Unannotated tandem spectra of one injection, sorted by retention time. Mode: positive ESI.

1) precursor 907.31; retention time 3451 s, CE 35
strong (>30%): 837.44 847.82 861.44 871.60 875.65 889.00 890.56
medium (5-30%): 442.34 672.75 788.36 821.32 822.84 844.24 865.70 866.62 876.71 884.37 886.89 888.10 889.73 892.72 893.80

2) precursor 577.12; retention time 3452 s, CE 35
strong (>30%): 221.04 281.13 355.15 489.13 558.05 559.10
medium (5-30%): 267.11 287.15 415.17 429.26 462.57 463.26 483.06 487.38 505.64 513.21 517.34 518.14 536.01 541.11 548.97 556.83

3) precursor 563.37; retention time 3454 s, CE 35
strong (>30%): 331.24 371.27 429.22 475.13 487.37 505.45 544.93
medium (5-30%): 273.24 313.31 329.24 387.22 389.34 445.49 448.93 468.90 488.47 504.41 506.45 521.85 526.97 528.12 545.92

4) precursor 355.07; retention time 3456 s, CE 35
strong (>30%): 267.03
medium (5-30%): 284.91
weak (<5%): 336.46 337.22 339.13

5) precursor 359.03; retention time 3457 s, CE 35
strong (>30%): 341.02
medium (5-30%): 268.10 269.00 270.01 271.08 286.98 302.36 327.09 342.06 358.99
weak (<5%): 285.89 288.16 313.49 314.56 315.24 317.10 318.01 338.41 339.17 343.11

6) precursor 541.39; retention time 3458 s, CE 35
strong (>30%): 233.03 522.51 523.22 524.11
medium (5-30%): 175.06 231.26 290.98 349.11 405.32 406.96 426.93 443.27 447.19 465.36 481.67 483.07 497.31 498.45 499.42 505.05 521.22 525.38

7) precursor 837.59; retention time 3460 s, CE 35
strong (>30%): 777.63 783.77 793.74 800.74 802.90 804.00 813.01 815.30 818.65 819.73
medium (5-30%): 723.13 738.92 771.40 774.17 783.04 789.46 791.47 794.99 805.75 810.36 817.31 824.55

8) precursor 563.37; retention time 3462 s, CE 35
strong (>30%): 429.46 475.03 487.43 505.47 545.22
medium (5-30%): 273.35 313.21 329.26 331.21 341.10 371.38 387.30 389.38 401.09 431.11 445.37 447.49 449.14 488.70 503.63 506.53 544.14

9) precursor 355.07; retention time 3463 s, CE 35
strong (>30%): 267.03
medium (5-30%): 285.10
weak (<5%): 284.41 336.25 337.25 339.24

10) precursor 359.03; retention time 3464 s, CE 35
strong (>30%): 341.07
medium (5-30%): 269.04 270.09 271.06 326.99 340.39
weak (<5%): 268.06 286.19 297.17 299.19 302.31 313.47 314.70 317.28 318.06 330.98 342.15 343.19

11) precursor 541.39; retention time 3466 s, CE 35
strong (>30%): 523.20
medium (5-30%): 174.95 232.60 233.23 263.48 291.22 356.21 405.13 407.05 427.26 447.50 481.78 482.96 496.06 497.28 498.16 499.14 505.30 506.19 521.13 522.14 524.30

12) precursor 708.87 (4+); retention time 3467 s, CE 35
strong (>30%): 584.96 641.33 647.82 690.30 691.17 740.44 775.90 832.78 882.59 896.04
medium (5-30%): 526.35 535.43 614.35 642.01 648.93 673.12 691.84 739.61 775.18 831.57 862.56 968.12

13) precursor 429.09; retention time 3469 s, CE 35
strong (>30%): 341.03
medium (5-30%): 318.94 358.54
weak (<5%): 410.26 411.22

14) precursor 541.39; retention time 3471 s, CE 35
strong (>30%): 291.09 523.27
medium (5-30%): 174.63 232.34 233.08 348.73 356.43 387.37 407.01 413.12 427.12 447.35 481.88 488.12 494.71 496.26 497.31 499.98 505.19 521.31 522.54 524.22

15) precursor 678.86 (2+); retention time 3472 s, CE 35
strong (>30%): 660.15 661.44 858.49 929.68 1028.78
medium (5-30%): 230.15 328.89 428.22 481.25 499.40 556.77 563.96 564.90 571.37 599.15 618.61 620.26 634.36 642.09 669.18 1128.01 1210.80

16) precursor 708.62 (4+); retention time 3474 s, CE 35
strong (>30%): 690.32 691.18 776.13
medium (5-30%): 526.51 535.04 584.66 594.38 647.26 649.04 663.89 668.02 672.40 688.20 689.32 699.79 740.36 775.20 832.48 862.78 895.68 962.11 1166.89

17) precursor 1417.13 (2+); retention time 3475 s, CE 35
strong (>30%): 707.98 741.86 819.47 857.10 863.17 1065.73 1111.09 1146.53 1185.93 1285.97 1325.27 1344.95 1382.13 1384.37 1385.21 1389.58 1398.46 1509.40 1517.49 1554.73 1768.44 1867.74

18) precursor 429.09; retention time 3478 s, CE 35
strong (>30%): 341.13
medium (5-30%): 319.11 358.63 411.14
weak (<5%): 410.23

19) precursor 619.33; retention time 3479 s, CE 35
strong (>30%): 457.44
medium (5-30%): 600.41 601.25 602.21
weak (<5%): 337.09 407.50 434.51 447.31 458.50 504.99 538.78 555.11 559.57 572.62 574.32 575.27 581.24 582.42 583.32 584.27 591.43 599.24

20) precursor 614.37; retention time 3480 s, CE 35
strong (>30%): 596.30
medium (5-30%): 414.37 425.49 439.81 441.07 470.69 478.26 500.13 520.23 523.26 553.93 556.90 561.02 567.55 569.83 575.33 577.55 578.31 579.63 594.20 595.30 597.40

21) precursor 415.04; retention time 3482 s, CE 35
strong (>30%): 326.99
medium (5-30%): 344.84 396.22 397.25
weak (<5%): 343.97 379.12 386.21 387.19 398.51 399.18

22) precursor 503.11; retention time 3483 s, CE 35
strong (>30%): 281.15
medium (5-30%): 221.16 266.13 298.55 341.10 395.11 415.16 458.27 475.02 484.32 485.31 486.29
weak (<5%): 265.07 409.34 443.09 456.17 457.23 459.33 466.70 467.45 482.20 483.14

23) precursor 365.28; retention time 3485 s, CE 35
strong (>30%): 262.24 307.30
medium (5-30%): 125.99 347.07
weak (<5%): 192.95 240.30 291.33 303.34 305.16 309.21 319.10 320.36 321.31 322.34 323.29 337.14 345.19 348.24

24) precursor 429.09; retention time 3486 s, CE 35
strong (>30%): 341.03
medium (5-30%): 318.91 358.57 370.40 410.26 411.18
weak (<5%): 357.68 371.41 385.14

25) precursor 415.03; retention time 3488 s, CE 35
strong (>30%): 327.08
medium (5-30%): 344.81 396.33 397.32
weak (<5%): 227.15 344.15 369.29 370.40 371.36 379.39 386.25 387.36 398.43 399.23

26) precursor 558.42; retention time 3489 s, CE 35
strong (>30%): 540.07 541.39
medium (5-30%): 175.14 264.99 290.74 513.29 514.43 524.47 530.17 538.14 540.76
weak (<5%): 232.59 233.27 266.17 348.87 496.51 498.26 499.10 500.66 502.44 523.34 548.80

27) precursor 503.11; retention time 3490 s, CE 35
strong (>30%): 281.16 415.08
medium (5-30%): 221.16 237.96 265.09 266.12 298.27 298.98 341.16 395.08 445.52 467.11 475.39 483.49 484.52 485.34 486.27
weak (<5%): 374.64 387.41 431.11 458.44 482.25

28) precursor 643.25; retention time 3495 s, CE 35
strong (>30%): 525.39 580.26 624.23 625.16
medium (5-30%): 349.07 367.22 507.51 523.45 524.38 539.33 542.69 555.67 562.42 563.36 569.23 581.28 584.32 598.51 601.39 607.17 623.34 626.30

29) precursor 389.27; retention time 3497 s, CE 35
strong (>30%): 353.31 370.33 371.24
medium (5-30%): 155.05 173.16 315.15 325.18 327.21 329.25 332.41 333.28 342.38 343.32 344.46 345.30 346.40 352.56 360.71 361.68 369.19 372.10 389.19

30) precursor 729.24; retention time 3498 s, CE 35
strong (>30%): 710.45 711.38
medium (5-30%): 266.43 327.10 374.87 419.62 453.60 493.44 522.43 539.50 541.22 581.28 623.20 641.37 649.26 669.30 683.76 692.72 693.68 701.80 709.34 712.66

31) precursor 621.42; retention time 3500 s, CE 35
strong (>30%): 331.26 371.35 387.34 389.32 429.44 447.41 487.40 545.43 563.45
medium (5-30%): 271.27 273.27 313.28 329.33 430.51 445.34 488.47 503.45 505.47 546.49 564.51 603.52 621.57

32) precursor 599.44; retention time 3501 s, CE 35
strong (>30%): 174.99 233.12 291.01 349.08 407.08
medium (5-30%): 230.96 232.29 251.22 290.37 309.12 348.26 367.24 425.28 465.22 523.16 541.23 581.24
weak (<5%): 216.88 288.99 405.72 483.27 580.42

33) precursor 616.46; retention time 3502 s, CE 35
strong (>30%): 599.20
medium (5-30%): 233.16 291.15 349.02
weak (<5%): 290.43 407.15 464.99

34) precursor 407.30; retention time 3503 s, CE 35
strong (>30%): 174.95 233.09 376.33 389.15
medium (5-30%): 157.10 159.04 174.22 214.89 291.12 349.12 351.24 361.31 363.26 379.28 387.18 388.30 390.11
weak (<5%): 172.89 272.37 273.05 345.19 371.29

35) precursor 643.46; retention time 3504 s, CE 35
strong (>30%): 599.27
medium (5-30%): 232.88 348.90 598.45 600.36 624.70 625.33
weak (<5%): 290.43 291.19 415.92 465.07 525.32 569.44 581.37 583.66 585.23 597.24 623.22 626.31

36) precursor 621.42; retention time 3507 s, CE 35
strong (>30%): 429.36 487.44 545.38 563.50 564.45
medium (5-30%): 273.28 313.31 329.30 331.31 371.34 387.31 388.86 389.51 430.36 445.32 447.41 488.45 503.45 505.45 546.45 562.78 603.49

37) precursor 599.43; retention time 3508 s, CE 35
strong (>30%): 175.13 233.20 290.99 349.17 465.10 580.69
medium (5-30%): 174.48 230.45 231.06 232.53 251.22 290.38 309.24 348.56 367.42 406.57 407.33 425.36 541.34 553.53 581.45 582.19

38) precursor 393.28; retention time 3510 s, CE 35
strong (>30%): 376.32
medium (5-30%): 375.62

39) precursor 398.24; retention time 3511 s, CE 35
strong (>30%): 265.16 309.32 379.34 380.35 383.13
medium (5-30%): 227.21 283.37 315.23 335.31 340.39 341.10 342.12 352.16 353.19 355.33 356.47 361.20 363.20 369.43 370.25 381.29 382.35

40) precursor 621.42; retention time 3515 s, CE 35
strong (>30%): 331.28 429.29 487.31 545.61 563.47 602.58 603.42
medium (5-30%): 273.21 329.32 371.48 387.23 389.49 445.42 447.33 488.49 503.55 504.52 546.52 562.52 564.10 564.71 604.46

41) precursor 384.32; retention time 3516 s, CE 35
strong (>30%): 311.18
medium (5-30%): 341.09
weak (<5%): 193.11 365.29 366.24

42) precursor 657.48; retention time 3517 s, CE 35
strong (>30%): 233.02 290.99 349.08 407.26
medium (5-30%): 230.87 232.21 309.22 348.26 367.21 406.45 425.12 464.34 465.13 483.36 523.04 581.00 599.23 639.14
weak (<5%): 216.94 271.07 288.89 289.72

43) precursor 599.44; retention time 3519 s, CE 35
strong (>30%): 233.03 290.97 348.87 407.13 465.23 571.43 581.23
medium (5-30%): 175.18 230.86 347.38 377.42 400.45 421.47 506.95 523.00 541.23 553.14 558.90 561.00 576.82 580.25 582.18

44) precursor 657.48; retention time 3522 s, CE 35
strong (>30%): 233.17 291.01 349.09 407.20 464.91
medium (5-30%): 231.12 232.51 251.22 289.10 290.29 309.23 348.12 367.13 406.55 425.18 523.56 541.27 599.32 638.59 639.39 657.19
weak (<5%): 580.96

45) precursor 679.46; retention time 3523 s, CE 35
strong (>30%): 487.48 545.46 603.53 621.58 622.67
medium (5-30%): 273.21 331.36 371.27 387.29 389.35 429.38 445.36 447.54 488.42 503.51 505.50 546.57 561.42 563.45 604.62 661.66 679.64

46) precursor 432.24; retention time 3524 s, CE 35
strong (>30%): 415.17
medium (5-30%): 414.54
weak (<5%): 343.19 413.39

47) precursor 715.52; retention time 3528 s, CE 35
strong (>30%): 233.02 291.20 349.13 407.05 465.07
medium (5-30%): 231.14 290.44 309.02 348.41 367.23 406.19 425.28 464.17 483.29 523.25 581.30 638.71 657.20 696.63 697.34
weak (<5%): 541.20 580.63

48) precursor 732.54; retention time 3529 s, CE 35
strong (>30%): 715.27
medium (5-30%): 232.96 290.98 349.12 406.99 464.96 714.65
weak (<5%): 348.42 406.38 522.70

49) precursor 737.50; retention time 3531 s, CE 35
strong (>30%): 389.38 447.24 487.38 503.39 545.48 603.60 661.57 679.64 737.73
medium (5-30%): 331.37 429.43 445.45 505.50 546.51 561.43 563.53 604.59 619.74 621.67 662.69 680.56 719.40

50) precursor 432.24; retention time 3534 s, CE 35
strong (>30%): 415.13
medium (5-30%): 338.97
weak (<5%): 212.94 285.08 288.27 322.52 361.58 386.64 388.48 391.20 397.01 404.71 413.34

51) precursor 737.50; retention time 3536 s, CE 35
strong (>30%): 331.33 389.39 447.25 487.49 505.59 545.52 603.55 661.56 679.58 680.58 737.76
medium (5-30%): 429.56 445.37 503.43 504.65 546.53 561.46 562.98 604.56 619.60 621.15 719.52

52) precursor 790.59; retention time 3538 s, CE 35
strong (>30%): 773.33
medium (5-30%): 233.05 291.10 349.03 407.19 772.56
weak (<5%): 348.36 465.18 522.94 580.91

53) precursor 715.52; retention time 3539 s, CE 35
strong (>30%): 232.84 271.40 290.90 348.80 407.37 464.82 656.73 696.61 698.60 706.09
medium (5-30%): 233.50 308.63 406.05 541.09 557.12 617.31 637.22 661.83 676.97 679.80 697.69 715.23

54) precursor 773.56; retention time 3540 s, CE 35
strong (>30%): 233.14 291.02 465.34
medium (5-30%): 230.98 232.47 330.62 331.46 348.59 349.27 358.61 406.94 409.31 483.29 523.17 541.29 580.89 599.31 638.62 697.76 712.16 727.58 756.22

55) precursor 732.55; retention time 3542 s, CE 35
strong (>30%): 715.31
medium (5-30%): 232.67 290.48 291.31 349.02 406.58 463.75 611.44 714.37
weak (<5%): 288.43 407.29 425.10 465.25 482.88 503.62 522.95 581.96 601.44 638.58 715.94

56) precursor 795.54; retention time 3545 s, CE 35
strong (>30%): 447.40 487.38 545.59 561.67 563.56 603.68 661.43 662.62 719.60 720.74 737.67 738.58 795.81
medium (5-30%): 331.19 387.26 389.23 445.36 505.48 604.54 619.52 621.56 735.84

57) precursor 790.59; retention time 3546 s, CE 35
strong (>30%): 773.30
medium (5-30%): 232.95 290.57 291.18 406.97 464.70 523.07
weak (<5%): 581.34

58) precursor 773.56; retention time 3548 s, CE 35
strong (>30%): 233.08 291.14 345.14 407.53 464.71 509.85 522.87 646.67 753.65 755.63
medium (5-30%): 288.12 611.37 712.43 754.57

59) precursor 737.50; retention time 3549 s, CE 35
strong (>30%): 277.30 278.32 331.41 445.37 447.43 487.44 545.59 603.46 624.07 661.57 662.69 679.53 737.80
medium (5-30%): 299.21 329.52 389.34 503.43 505.69 561.66 563.39 680.80 719.26

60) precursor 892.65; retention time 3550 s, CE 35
strong (>30%): 679.41 856.08 873.90 875.31
medium (5-30%): 465.31 535.68

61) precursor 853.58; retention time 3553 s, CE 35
strong (>30%): 603.68 619.47 661.50 679.64 719.59 777.70 778.72 795.75 796.81 853.78
medium (5-30%): 389.37 503.45 505.39 545.07 545.84 561.60 621.69 662.50 677.57 720.84 737.71 835.60

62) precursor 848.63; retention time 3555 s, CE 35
strong (>30%): 831.44
medium (5-30%): 522.93 661.90 830.56
weak (<5%): 290.94 407.13 465.02 541.13 581.24 599.00 622.65 657.69 712.31 715.44 754.64

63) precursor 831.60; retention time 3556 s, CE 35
strong (>30%): 632.31 635.43 646.74 713.60 813.29
medium (5-30%): 419.47 531.55 773.54

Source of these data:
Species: Homo sapiens
Acquired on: Thermo LTQ XL
Material: sweat
Fraction: gel slice L
Treatment: exercise on treadmill
Method: gel loaded with 2ug_Protein
Sample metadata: chromatography: Reversed phase; Easy-Spray PepMap 50µm x 150µm, 100Å, 2µm
Title: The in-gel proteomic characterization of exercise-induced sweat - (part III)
